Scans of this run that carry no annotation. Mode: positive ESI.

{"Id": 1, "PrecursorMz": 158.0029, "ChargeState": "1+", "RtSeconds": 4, "data": [[55.935,2.2],[78.997,8.8],[84.960,1.4],[97.008,36.3],[106.992,48.4],[114.971,1.5],[125.002,100.0],[128.951,3.0],[135.945,1.7],[158.003,1.9]]}

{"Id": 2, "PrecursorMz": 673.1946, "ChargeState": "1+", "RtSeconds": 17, "data": [[125.021,7.8],[184.073,2.0],[184.094,20.4],[185.098,1.9],[331.100,5.2],[365.108,9.8],[485.305,20.9],[486.306,6.1],[527.144,8.0],[673.198,100.0]]}

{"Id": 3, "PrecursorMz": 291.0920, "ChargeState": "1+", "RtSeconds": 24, "data": [[103.024,13.3],[121.035,4.4],[147.050,32.1],[165.061,11.1],[173.066,24.5],[191.076,100.0],[192.078,9.0],[237.160,26.5],[273.081,18.4],[291.092,15.7]]}

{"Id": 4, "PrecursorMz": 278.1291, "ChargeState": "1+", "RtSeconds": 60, "data": [[84.960,4.8],[190.953,4.8],[208.990,7.9],[213.923,5.3],[236.949,5.8],[254.910,4.8],[255.016,7.4],[259.115,100.0],[260.119,26.5],[278.130,21.8]]}

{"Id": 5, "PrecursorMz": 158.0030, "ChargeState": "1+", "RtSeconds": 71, "data": [[55.935,6.3],[78.997,7.1],[84.960,6.2],[97.008,38.2],[106.992,42.5],[112.076,4.1],[116.071,6.9],[125.003,100.0],[128.951,6.2],[146.961,4.1]]}

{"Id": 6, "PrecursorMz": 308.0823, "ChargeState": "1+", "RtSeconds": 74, "data": [[56.965,5.6],[72.081,3.3],[84.960,5.6],[87.044,5.9],[240.019,6.6],[249.047,51.8],[258.028,3.2],[267.057,100.0],[268.061,6.6],[285.068,70.9]]}

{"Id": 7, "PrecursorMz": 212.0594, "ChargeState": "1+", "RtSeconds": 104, "data": [[56.965,48.8],[132.009,11.4],[141.015,34.9],[150.020,31.4],[161.958,20.4],[170.963,10.4],[171.033,14.1],[189.043,100.0],[198.049,40.6],[207.054,56.7]]}

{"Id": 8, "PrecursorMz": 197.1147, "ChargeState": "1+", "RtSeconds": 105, "data": [[56.965,3.3],[84.960,10.9],[86.097,3.5],[111.092,2.8],[139.073,20.1],[150.990,2.9],[156.975,7.2],[174.985,100.0],[179.990,5.0],[197.115,47.6]]}

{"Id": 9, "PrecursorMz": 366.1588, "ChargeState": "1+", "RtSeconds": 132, "data": [[163.028,31.3],[189.043,25.3],[207.054,49.9],[233.070,65.3],[234.073,11.4],[251.080,30.8],[277.095,44.6],[278.099,10.8],[321.122,35.8],[366.157,100.0]]}

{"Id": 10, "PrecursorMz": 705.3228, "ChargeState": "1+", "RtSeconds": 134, "data": [[75.044,3.5],[138.055,11.9],[144.065,3.3],[168.066,3.7],[204.087,5.1],[233.070,4.8],[277.095,15.3],[365.146,4.2],[379.128,100.0],[380.131,5.1]]}

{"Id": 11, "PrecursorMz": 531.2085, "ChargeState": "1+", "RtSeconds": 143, "data": [[70.065,1.8],[89.060,2.2],[126.055,2.0],[138.055,4.4],[393.208,5.8],[437.236,100.0],[438.239,8.1],[451.216,8.7],[467.246,16.0],[531.210,16.3]]}

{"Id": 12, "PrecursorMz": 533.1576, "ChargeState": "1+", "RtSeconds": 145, "data": [[163.028,7.3],[207.054,14.9],[233.070,31.2],[251.080,14.0],[277.096,21.0],[321.122,7.4],[409.175,8.2],[437.236,52.9],[453.202,36.1],[533.158,100.0]]}

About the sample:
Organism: Homo sapiens
Instrument: Q Exactive
Study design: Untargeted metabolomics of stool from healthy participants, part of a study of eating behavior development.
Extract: ethanol-water (9:1)
Clinical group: healthy
Method: C18 RP-UHPLC, Q Exactive, positive mode
Material: stool
Dataset: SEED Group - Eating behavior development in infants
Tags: Metabolomics
